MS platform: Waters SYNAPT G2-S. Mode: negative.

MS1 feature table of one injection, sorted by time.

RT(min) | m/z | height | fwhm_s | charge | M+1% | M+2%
1.97 | 588.895 | 6.1e2 | 29 | - | - | -
1.97 | 430.838 | 4.3e2 | 33 | - | - | -
1.97 | 322.908 | 4.3e2 | 9 | - | - | -
1.99 | 289.885 | 6.1e2 | 56 | - | - | -
1.99 | 272.881 | 5.1e2 | 9 | - | - | -
1.99 | 382.895 | 3.7e2 | 28 | - | - | -
2.00 | 514.892 | 5.5e2 | 24 | - | - | -
2.02 | 228.893 | 4.7e2 | 7 | - | - | -
2.02 | 154.948 | 4.7e2 | 48 | - | - | -
2.02 | 582.879 | 4.5e2 | 18 | - | - | -
2.05 | 518.867 | 5.2e2 | 26 | - | - | -
2.08 | 150.916 | 8.9e2 | 32 | - | - | -
2.08 | 292.928 | 4.1e2 | 9 | - | - | -
2.13 | 311.068 | 4.0e2 | 13 | - | - | -
2.13 | 374.000 | 3.6e2 | 18 | - | - | -
2.19 | 633.965 | 6.7e2 | 29 | - | - | -
2.19 | 423.986 | 3.7e2 | 5 | - | - | -
2.20 | 759.052 | 4.9e2 | 8 | - | - | -
2.20 | 232.028 | 3.9e2 | 7 | - | - | -
2.23 | 310.002 | 9.9e2 | 32 | - | - | -
2.23 | 359.983 | 7.2e2 | 16 | - | - | -
2.25 | 639.982 | 8.6e2 | 34 | - | - | -
2.25 | 488.111 | 6.8e2 | 9 | - | - | -
2.25 | 513.963 | 4.5e2 | 14 | - | - | -
2.25 | 600.164 | 3.6e2 | 9 | - | - | -
2.27 | 504.008 | 1.8e3 | 37 | - | - | -
2.27 | 277.088 | 5.2e2 | 15 | - | - | -
2.28 | 571.995 | 1.5e3 | 30 | - | - | -
2.28 | 431.165 | 6.3e2 | 6 | - | - | -
2.28 | 441.024 | 6.0e2 | 10 | - | - | -
2.28 | 470.128 | 4.7e2 | 7 | - | - | -
2.30 | 308.099 | 5.0e2 | 10 | - | - | -
2.32 | 436.020 | 2.9e3 | 37 | - | - | -
2.32 | 134.047 | 2.8e3 | 8 | 1 | 8 | -
2.32 | 266.089 | 1.2e3 | 11 | - | - | -
2.32 | 312.094 | 9.8e2 | 9 | - | - | -
2.32 | 431.169 | 7.1e2 | 9 | - | - | -
2.33 | 299.065 | 4.0e2 | 7 | - | - | -
2.35 | 497.991 | 1.3e3 | 33 | - | - | -
2.35 | 441.977 | 4.7e2 | 9 | - | - | -
